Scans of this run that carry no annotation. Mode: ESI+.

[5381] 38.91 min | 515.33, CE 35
255.27 8
261.37 10
335.24 10
353.41 100
371.41 14
387.32 7
405.15 12
419.59 15
437.27 12
443.45 31
449.37 16
461.34 18
479.33 22
497.34 87

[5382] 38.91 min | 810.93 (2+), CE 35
666.17 30
679.88 62
680.57 51
722.68 22
736.38 95
737.07 100
738.06 12
788.15 28
994.47 9
1065.51 12
1164.62 34
1165.60 18
1221.52 16
1222.65 10

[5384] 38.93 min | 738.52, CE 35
597.51 100
598.58 34

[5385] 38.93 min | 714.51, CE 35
534.41 3
573.50 100
574.51 33
600.49 2
601.53 3
602.57 1
696.39 18

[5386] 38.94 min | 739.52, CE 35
597.47 100
598.49 40
599.53 8

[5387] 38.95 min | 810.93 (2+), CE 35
666.10 18
667.04 6
680.11 53
681.04 14
722.66 16
736.61 100
737.62 16
788.24 13
793.18 6
1065.50 9
1164.61 20
1165.64 13
1221.56 7
1222.71 8

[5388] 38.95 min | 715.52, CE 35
534.58 2
573.50 100
574.48 39
575.48 6
602.64 1
696.41 18
697.40 5

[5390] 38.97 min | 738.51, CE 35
317.47 1
597.48 100
598.52 32

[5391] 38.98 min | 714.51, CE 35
534.36 3
573.51 100
574.50 36
600.86 1
601.58 3
696.37 18

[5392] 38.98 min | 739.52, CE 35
304.38 1
306.43 1
597.46 100
598.47 38
599.60 10

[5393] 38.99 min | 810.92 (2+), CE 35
665.85 9
666.49 10
679.92 37
680.54 35
722.67 19
727.78 6
736.60 100
737.59 15
788.14 14
789.10 6
1065.53 6
1164.62 19
1165.63 9
1221.62 9

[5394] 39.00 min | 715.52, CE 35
534.44 3
573.52 100
574.52 38
575.53 6
601.54 1
602.61 1
696.37 17
697.42 5

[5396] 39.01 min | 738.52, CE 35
597.46 100
598.53 34

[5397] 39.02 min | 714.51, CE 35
534.50 2
573.46 100
574.57 31
600.85 2
601.63 4
695.83 3
696.44 11

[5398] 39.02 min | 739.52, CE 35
597.51 100
598.48 38
599.47 6

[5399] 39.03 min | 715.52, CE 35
534.55 2
573.50 100
574.48 43
575.59 7
602.50 1
696.35 16
697.47 8

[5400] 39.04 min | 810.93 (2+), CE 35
665.88 10
666.66 14
680.13 63
681.16 9
722.63 17
736.65 100
737.58 23
787.85 10
788.58 12
793.25 8
1065.55 9
1164.62 19
1165.65 11
1221.61 8

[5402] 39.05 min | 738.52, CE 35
597.46 100
598.57 30

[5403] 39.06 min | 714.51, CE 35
534.52 3
573.47 100
574.47 33
600.56 2
601.57 3
602.48 1
695.61 2
696.41 14

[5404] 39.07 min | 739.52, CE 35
304.52 1
597.47 100
598.45 40
599.56 8

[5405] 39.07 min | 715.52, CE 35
534.51 2
573.47 100
574.47 39
575.55 7
601.44 1
602.49 2
696.34 15
697.40 5

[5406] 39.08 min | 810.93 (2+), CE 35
665.82 11
666.59 9
680.07 64
681.15 10
722.60 16
736.64 100
737.58 18
787.87 9
788.56 7
793.84 6
1065.52 10
1164.53 18
1165.65 10
1221.58 8

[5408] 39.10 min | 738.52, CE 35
597.53 100
598.53 31

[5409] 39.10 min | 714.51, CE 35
534.45 2
573.48 100
574.47 39
600.54 2
601.51 4
602.60 1
696.40 14

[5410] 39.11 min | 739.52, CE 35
597.52 100
598.51 39
599.45 8

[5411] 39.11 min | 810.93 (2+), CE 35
666.16 16
680.08 61
681.03 13
722.50 9
723.17 10
736.65 100
737.62 20
788.14 15
792.94 7
793.77 8
1065.52 7
1164.56 18
1165.61 12
1221.61 8

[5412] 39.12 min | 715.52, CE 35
534.36 2
573.48 100
574.50 36
575.53 7
602.54 1
696.43 12
697.40 6

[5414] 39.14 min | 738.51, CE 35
597.49 100
598.48 33

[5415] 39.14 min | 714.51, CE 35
534.48 2
573.50 100
574.45 35
600.59 2
601.47 3
602.54 2
696.45 15

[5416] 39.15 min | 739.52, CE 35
304.37 1
306.39 1
597.54 100
598.52 37
599.52 6

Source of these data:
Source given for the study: Glycine max
Instrument: LTQ-FT (Thermo Fisher Scientific)
This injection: cultivar: Koitozairai; tissue: green seed; organism: Glycine max
Data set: Comparison of seed metabolites among soybean varieties
